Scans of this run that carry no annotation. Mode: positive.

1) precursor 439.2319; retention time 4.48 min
s > 30 %: 439.2300 | m 10–30 %: 163.0729, 204.1754, 334.1060, 417.0760, 437.2420, 437.3111 | w ≤ 10 %: 97.1005, 126.0936, 137.0640, 139.0733, 146.0654, 147.1173, 149.0589, 149.1231, 185.1327, 201.0756, 205.1789, 209.1153, 213.0569, 215.0882, 254.1136, 259.1436, 260.0315, 271.1528, 276.0556, 294.2194, 297.1305, 308.1249, 308.1970, 309.0970, 317.1713, 323.1887, 345.1595, 357.2520, 437.1546

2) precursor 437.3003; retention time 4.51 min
s > 30 %: 267.2084, 435.2702, 437.3062 | m 10–30 %: 204.1772, 205.1776, 268.2142, 276.1976, 285.0647, 417.2557 | w ≤ 10 %: 105.0399, 119.0418, 123.0800, 125.0990, 125.1215, 151.1135, 154.9420, 159.1160, 181.1256, 191.1086, 202.1333, 211.0914, 222.1873, 228.1340, 231.1472, 239.1434, 248.0383, 260.1941, 272.0542, 301.8989, 313.1684, 321.1708, 321.2001, 333.0226, 399.0707, 403.7385, 404.1629

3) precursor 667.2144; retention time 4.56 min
s > 30 %: 337.1050, 353.0999 | m 10–30 %: 338.1076, 354.1037 | w ≤ 10 %: 125.0613, 140.0343, 143.0711, 173.1303, 209.1208, 223.1410, 227.1470, 235.0860, 262.1935, 316.1016, 335.1425, 335.1862, 335.2204, 339.1120, 351.1789, 354.2062, 457.3273, 465.1942, 488.1245, 489.2210, 491.9915, 529.3339, 549.2372, 566.9944, 609.2294, 611.2606, 664.1367, 665.4340

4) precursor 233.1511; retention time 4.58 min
s > 30 %: 233.1543 | m 10–30 %: 105.0352, 169.0596, 193.9372, 220.0695 | w ≤ 10 %: 107.0770, 117.0713, 123.0122, 163.0757, 165.0870, 176.0782, 193.0787, 197.0114, 199.0626, 200.7992, 216.0264

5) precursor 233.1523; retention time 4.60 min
s > 30 %: 233.1535 | m 10–30 %: 180.0859, 181.0538, 207.1344, 211.0956 | w ≤ 10 %: 99.0792, 105.0341, 131.0455, 136.0080, 140.1058, 141.0191, 145.0235, 159.1150, 160.0591, 164.1208, 174.0652, 175.1133, 178.1693, 190.9718, 209.1660, 211.7988, 214.9450, 214.9689, 218.0697

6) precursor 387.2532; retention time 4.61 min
s > 30 %: 369.2411, 370.2466, 387.2501 | m 10–30 %: 81.0737, 119.0842, 123.0446, 133.1002, 135.0792, 137.0934, 149.0597, 163.1064, 189.1145, 193.0597, 196.1354, 218.1071, 227.1387, 227.1782, 255.9029, 284.2546, 293.1799, 305.2353, 323.2314, 324.2451, 333.2163, 351.2366, 352.2549, 373.2615 | w ≤ 10 %: 145.0559, 165.0905, 191.1469, 193.1190, 213.1356, 217.1201, 221.1784, 228.1436, 252.2393

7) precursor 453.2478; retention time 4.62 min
s > 30 %: 453.2483 | m 10–30 %: 77.0367, 129.0735, 135.0663, 137.0952, 149.1324, 150.1293, 158.0822, 205.0902, 227.1265, 267.1065, 415.3136, 416.3269, 417.3353, 433.8597, 437.3085, 451.1794, 451.2334, 451.2661, 451.3151 | w ≤ 10 %: 105.0341, 141.0702, 155.1169, 161.1300, 179.1361, 191.0702, 199.1176, 253.1914, 257.0955, 291.1904, 306.2069, 319.1836, 399.3341, 407.3353, 414.2966, 428.7779

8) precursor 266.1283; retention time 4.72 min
s > 30 %: 89.0218, 154.0011, 163.0060, 210.0669, 247.1537 | m 10–30 %: 105.0352, 121.0620, 133.0166, 135.0819, 141.0108, 145.0996, 149.0136, 155.0684, 167.0399, 172.9543, 185.1337, 191.0399, 191.0859, 197.1324, 209.0000, 219.0502, 219.1780, 221.0720, 225.0586, 237.0612, 238.0701, 238.0908, 239.0818, 241.0548, 246.2316, 247.2344, 249.1901

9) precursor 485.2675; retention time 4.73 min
s > 30 %: 162.1131, 485.2684 | m 10–30 %: 426.1993 | w ≤ 10 %: 85.0257, 101.0563, 145.1067, 158.0720, 163.1128, 163.1322, 166.1281, 171.1159, 175.1233, 187.1077, 189.1027, 195.0903, 196.9951, 198.9996, 209.1393, 219.1304, 239.0905, 241.1808, 242.1501, 246.1710, 256.0720, 269.1441, 313.1418, 331.1857, 335.2177, 342.1689, 358.1374, 382.2889, 412.8220, 453.3275, 464.2873, 467.3094, 483.2745

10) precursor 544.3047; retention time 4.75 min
s > 30 %: 162.1122, 337.1104, 544.3031 | m 10–30 %: 149.0963, 163.1139, 485.2292, 498.5027, 507.4988 | w ≤ 10 %: 83.0460, 85.0275, 121.1024, 124.0832, 125.0951, 152.1193, 169.0995, 209.1606, 210.1361, 219.0127, 229.9189, 233.1617, 252.1741, 293.2018, 327.1076, 335.3936, 341.1897, 346.1300, 358.7353, 387.7493, 394.9964, 418.2077, 419.2093, 451.5001, 507.3713, 526.2959, 541.2210, 541.3163

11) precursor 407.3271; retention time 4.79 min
s > 30 %: 407.3305 | m 10–30 %: 131.1195, 141.1020, 149.0533, 157.0990, 161.0145, 166.0216, 173.0629, 211.1403, 219.2024, 241.1926, 259.2083, 262.2161, 263.0102, 348.2816, 365.3135, 383.1564, 389.3081, 390.3119, 396.7711, 405.2260, 405.2604 | w ≤ 10 %: 116.0946, 122.1031, 130.9989, 133.0998, 231.0534, 231.2025, 253.1879, 259.1414, 273.1946, 279.2358, 297.1674, 328.0554, 387.2290, 390.2701

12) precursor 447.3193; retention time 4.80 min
s > 30 %: 447.3171 | m 10–30 %: 411.2935, 429.3018 | w ≤ 10 %: 133.1016, 148.1180, 149.0602, 149.1311, 159.1200, 179.0747, 192.0376, 197.0108, 214.1721, 223.1445, 231.1327, 233.0766, 239.1726, 242.1208, 245.1199, 255.0898, 255.1784, 270.1924, 277.0999, 286.1923, 290.1521, 295.2184, 308.0929, 319.1133, 347.2187, 390.0811, 393.2796, 403.0553, 413.3037, 427.3092, 429.0673, 437.2817, 445.2833

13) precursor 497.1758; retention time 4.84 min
s > 30 %: 497.1788 | m 10–30 %: 109.1036, 125.0607, 127.1202, 135.0689, 139.1143, 150.0652, 152.1034, 154.0221, 161.1237, 187.0858, 251.1261, 439.1194, 461.3049, 477.2628, 479.2982, 495.1957 | w ≤ 10 %: 108.0815, 133.0850, 199.1203, 219.9848, 228.0708, 233.0779, 249.0669, 285.0521, 311.2001, 328.1191, 334.1029, 335.2278, 346.2026, 347.1865, 401.1448, 440.1526, 477.3332, 494.3138, 495.2896

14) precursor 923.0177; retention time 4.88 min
s > 30 %: 677.9738, 789.9919, 923.0104 | m 10–30 %: 247.9319, 321.9312, 565.9629 | w ≤ 10 %: 175.9892, 185.9504, 212.9176, 227.9275, 229.9219, 236.9617, 245.9380, 248.9171, 250.9124, 256.9632, 266.9284, 268.9238, 299.9250, 319.9331, 341.9378, 342.9240, 433.9411, 451.9550, 453.9474, 454.9395, 543.9645, 545.9615, 563.9731, 566.9646, 657.9736, 675.9787, 678.9706, 769.9881, 790.9960, 807.9926

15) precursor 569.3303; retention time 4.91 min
s > 30 %: 569.3309 | m 10–30 %: 567.3501 | w ≤ 10 %: 86.0957, 98.1071, 99.0441, 125.0971, 127.0465, 183.1060, 189.1182, 193.1240, 193.2016, 196.9223, 201.1290, 227.1321, 247.0939, 250.0602, 257.0813, 267.1609, 317.1607, 320.1870, 337.1072, 350.0394, 391.2117, 407.4731, 409.1821, 409.2141, 426.4229, 463.2464, 518.1658, 529.2375, 533.1334, 533.3729, 539.0325, 552.3365, 555.3198, 565.1751

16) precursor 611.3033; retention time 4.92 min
s > 30 %: 611.3087 | m 10–30 %: 365.1330, 423.2096, 609.3268 | w ≤ 10 %: 89.0568, 125.0951, 177.1034, 189.1163, 197.0800, 231.1845, 239.1832, 250.9904, 267.1566, 286.1588, 319.1264, 323.3050, 334.1184, 335.1884, 337.1093, 346.0384, 347.0195, 369.1571, 401.2128, 413.2456, 437.2065, 444.3114, 460.6638, 461.0679, 489.1650, 498.1954, 549.1450, 552.3367, 578.3757, 605.9457, 607.8837, 608.3452

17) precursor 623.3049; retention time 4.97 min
s > 30 %: 621.4150, 623.3074 | m 10–30 %: 337.1025, 383.1833, 435.1984, 471.3010 | w ≤ 10 %: 129.0640, 153.0915, 199.1337, 205.1563, 227.0890, 227.1329, 232.8226, 234.8153, 245.9303, 251.9207, 279.1958, 304.2344, 307.0971, 308.1855, 314.8836, 338.1071, 369.2219, 395.2425, 423.0995, 429.1545, 437.1934, 453.1761, 463.2180, 478.0212, 479.0517, 499.6845, 517.8162, 536.3851, 579.2863, 603.4097

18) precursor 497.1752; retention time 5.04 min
s > 30 %: 497.1775 | m 10–30 %: 277.0674 | w ≤ 10 %: 109.0994, 133.0992, 142.0741, 148.1220, 151.0103, 161.1366, 167.0847, 175.0944, 192.8855, 195.1774, 203.1133, 208.1334, 231.1699, 232.0789, 241.0848, 256.1551, 278.0734, 281.1129, 293.2101, 305.9333, 306.0985, 323.1978, 327.0567, 331.1205, 348.8674, 352.2305, 367.2435, 375.1434, 376.1481, 402.7102, 439.2768, 462.3394, 482.3321, 494.7665

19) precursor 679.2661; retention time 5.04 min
s > 30 %: 337.1060, 365.1372 | m 10–30 %: 366.1364 | w ≤ 10 %: 130.0839, 184.0724, 184.1095, 209.0785, 214.1302, 244.1024, 245.0437, 246.1110, 260.0995, 267.0207, 286.1085, 307.1680, 324.9306, 335.2128, 335.8362, 338.1145, 351.1839, 365.0699, 367.1389, 368.0985, 387.1483, 406.2083, 437.2087, 438.1987, 508.7741, 533.1840, 547.1705, 579.8664, 611.0820, 667.8123, 676.4257, 676.4914, 677.4361

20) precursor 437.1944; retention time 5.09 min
s > 30 %: 437.1993 | m 10–30 %: 150.0990, 237.1336, 248.0546, 277.0193, 348.1962, 350.2484, 371.2244, 435.2372, 435.2682, 435.3041 | w ≤ 10 %: 84.0831, 166.9994, 179.1881, 189.1095, 197.1292, 198.1545, 207.2060, 229.1436, 251.0740, 252.1433, 274.2409, 275.1937, 311.2079, 318.1404, 324.2361, 333.1218, 349.1205, 367.2223, 370.1932, 382.1474, 404.2436, 418.0917, 419.3368, 428.9385, 435.1822

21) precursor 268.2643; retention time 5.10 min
s > 30 %: 268.2645 | w ≤ 10 %: 85.1018, 113.1300, 124.0530, 135.0779, 139.0781, 153.1318, 178.9806, 183.0601, 187.0894, 187.1100, 197.0144, 210.9132, 211.1988, 215.0257, 227.0390, 227.0758, 231.1445, 233.1894, 237.2200, 243.0014, 258.1582, 260.1395, 264.0149, 266.1131, 266.7534

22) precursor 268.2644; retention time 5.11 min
s > 30 %: 268.2637 | w ≤ 10 %: 85.1009, 96.9767, 99.0798, 109.0975, 123.1142, 147.1198, 149.0959, 176.1059, 184.0731, 191.1803, 198.0176, 213.0711, 215.0204, 223.0658, 230.0090, 240.1108, 242.0789, 247.2184, 249.1861, 251.1589, 254.9339

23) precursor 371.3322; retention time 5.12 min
s > 30 %: 268.2643 | m 10–30 %: 269.2676, 371.3273 | w ≤ 10 %: 270.2722

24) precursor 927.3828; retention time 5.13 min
s > 30 %: 923.0131, 924.0208, 927.3801 | m 10–30 %: 867.3608 | w ≤ 10 %: 131.0852, 141.0695, 196.1131, 245.9404, 247.9315, 250.9135, 268.2653, 305.1922, 321.9333, 339.9323, 342.9195, 365.2118, 399.1153, 425.2303, 434.9548, 454.9432, 507.2372, 508.2354, 534.5370, 545.9588, 627.2717, 645.2854, 677.9792, 678.9573, 687.2982, 789.9863, 790.9952, 807.3423, 831.1528, 868.3546, 922.0126, 925.0153

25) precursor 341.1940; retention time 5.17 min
s > 30 %: 163.0759, 341.1914 | m 10–30 %: 339.1136 | w ≤ 10 %: 83.0482, 95.0844, 105.0323, 131.0863, 133.1002, 149.0649, 151.1092, 157.0860, 161.0583, 162.0741, 163.0473, 164.0869, 167.0858, 172.9563, 180.0977, 197.0488, 215.0869, 219.1725, 243.0853, 253.2098, 269.1381, 274.1397, 285.1252, 290.1655, 293.8227, 297.2304, 299.1170, 311.1913, 320.1620, 325.2398, 337.1058, 339.0811, 339.2401

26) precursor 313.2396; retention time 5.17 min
s > 30 %: 149.0604, 295.2281 | m 10–30 %: 277.2184, 296.2318 | w ≤ 10 %: 77.0380, 79.0493, 83.0462, 95.0845, 99.0408, 99.0697, 105.0331, 123.1154, 128.1210, 133.1020, 147.1162, 150.0641, 151.0144, 152.1214, 153.0889, 154.9467, 161.1280, 165.1263, 169.0866, 176.1513, 179.1463, 194.0442, 196.1405, 212.9954, 242.1944, 274.9887, 278.2217, 279.2238, 282.2771, 293.1967, 297.2554, 300.1265

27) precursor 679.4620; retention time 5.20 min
s > 30 %: 337.1064, 365.1356, 679.4572 | m 10–30 %: 338.1039, 366.1359 | w ≤ 10 %: 83.0605, 125.0908, 131.0854, 231.0568, 231.2095, 235.2362, 283.2388, 285.1009, 328.4046, 335.2132, 336.0635, 337.0536, 337.2238, 365.2269, 373.2269, 400.2274, 428.2146, 433.2124, 440.4010, 465.2718, 475.2409, 500.3645, 519.7579, 526.8355, 545.2274, 608.4446, 623.4207, 677.2967, 677.4492

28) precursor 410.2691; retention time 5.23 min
s > 30 %: 238.2539, 410.2658 | m 10–30 %: 239.2572, 248.9604, 256.2615 | w ≤ 10 %: 97.1036, 113.1307, 115.9905, 124.1199, 135.0819, 138.0997, 153.0911, 180.1136, 191.1383, 195.1017, 201.1719, 216.0249, 228.9092, 239.1193, 247.1753, 257.2700, 276.2096, 281.2280, 282.0850, 290.2190, 327.6625, 328.3437, 329.1510, 336.2432, 343.1580, 364.1540, 367.2182, 371.2101, 373.2712, 386.1884, 387.1683

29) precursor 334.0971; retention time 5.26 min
s > 30 %: 149.0600 | m 10–30 %: 105.0339, 150.0635, 334.0973 | w ≤ 10 %: 179.0025, 197.0124, 215.0238

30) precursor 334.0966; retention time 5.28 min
s > 30 %: 149.0600 | m 10–30 %: 105.0335, 150.0631, 334.0976 | w ≤ 10 %: 197.0119, 215.0227

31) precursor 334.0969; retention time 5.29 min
s > 30 %: 149.0601 | m 10–30 %: 105.0336, 150.0637, 334.0969 | w ≤ 10 %: 197.0121, 215.0235

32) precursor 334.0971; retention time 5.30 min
s > 30 %: 149.0599, 334.0963 | m 10–30 %: 105.0338, 150.0631 | w ≤ 10 %: 197.0140, 215.0224

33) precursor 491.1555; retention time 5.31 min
s > 30 %: 334.0971 | m 10–30 %: 149.0604, 335.0980 | w ≤ 10 %: 105.0338, 179.0028, 197.0139, 215.0236, 267.0551, 285.0642, 371.0805, 389.0898, 475.1070

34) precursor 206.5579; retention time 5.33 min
s > 30 %: 105.0342, 197.0150 | m 10–30 %: 106.0409, 179.0049, 195.0512 | w ≤ 10 %: 81.0328, 83.0614, 104.9630, 117.0051, 132.9725, 136.9672, 146.8698, 148.0886, 150.9833, 151.0720, 160.9889, 164.9646, 165.1103, 166.0942, 168.9962, 189.1668, 195.0178, 198.0145, 204.0122, 204.0524

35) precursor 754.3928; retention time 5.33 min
s > 30 %: 299.2573, 440.2773 | m 10–30 %: 149.0582, 300.2634, 337.1046, 441.2079, 441.2802 | w ≤ 10 %: 197.0173, 216.0487, 268.2680, 316.1296, 343.1523, 357.2575, 371.0866, 383.3281, 386.1690, 422.2622, 423.2659, 440.1489, 442.1910, 442.2796

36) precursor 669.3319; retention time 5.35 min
s > 30 %: 353.0782, 355.2150, 373.2266, 669.3276 | m 10–30 %: 337.1088, 337.2045, 359.1833, 374.2293, 391.2387 | w ≤ 10 %: 81.9986, 149.0597, 157.1018, 163.0779, 223.1446, 261.1036, 299.2560, 313.0941, 314.0793, 334.1016, 338.1011, 338.2098, 351.1279, 353.1581, 354.0838, 355.0775, 355.6555, 356.2176, 357.1968, 359.2607, 371.2076, 390.1165, 425.2443, 583.2420, 589.1843, 637.5502, 667.4737

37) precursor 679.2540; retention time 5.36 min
s > 30 %: 337.1060, 365.1354 | m 10–30 %: 338.1056, 366.1375 | w ≤ 10 %: 263.2390, 337.2687, 355.2844, 365.1942, 365.2338, 367.1403, 368.1559, 677.4434

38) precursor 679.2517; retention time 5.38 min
s > 30 %: 337.1056, 365.1371 | m 10–30 %: 338.1086, 366.1419 | w ≤ 10 %: 339.1096, 363.1188, 365.0710, 365.2267, 367.1369, 435.2411, 677.4319

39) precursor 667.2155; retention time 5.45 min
s > 30 %: 337.1049 | m 10–30 %: 338.1067, 353.1003 | w ≤ 10 %: 233.0805, 337.2357, 339.1104, 339.2495, 355.2211, 373.2261

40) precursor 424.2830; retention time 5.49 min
s > 30 %: 252.2704, 424.2805 | w ≤ 10 %: 81.0730, 83.0773, 123.1179, 129.0877, 133.0840, 149.0609, 149.1232, 151.1487, 174.1578, 177.1152, 208.2206, 221.1561, 225.1228, 237.0756, 251.9967, 253.2005, 253.2701, 254.2818, 259.0698, 270.2754, 271.1656, 271.2811, 287.1468, 320.2935, 347.1570, 349.1803, 350.2430, 361.2352, 365.1901, 367.1920, 371.1949, 381.2373, 403.0544, 406.2687

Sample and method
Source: Homo sapiens
Instrument: maXis
Study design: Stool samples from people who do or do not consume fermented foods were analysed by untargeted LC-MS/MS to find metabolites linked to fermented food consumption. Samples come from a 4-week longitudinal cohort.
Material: feces
Title: Danone fermentation study
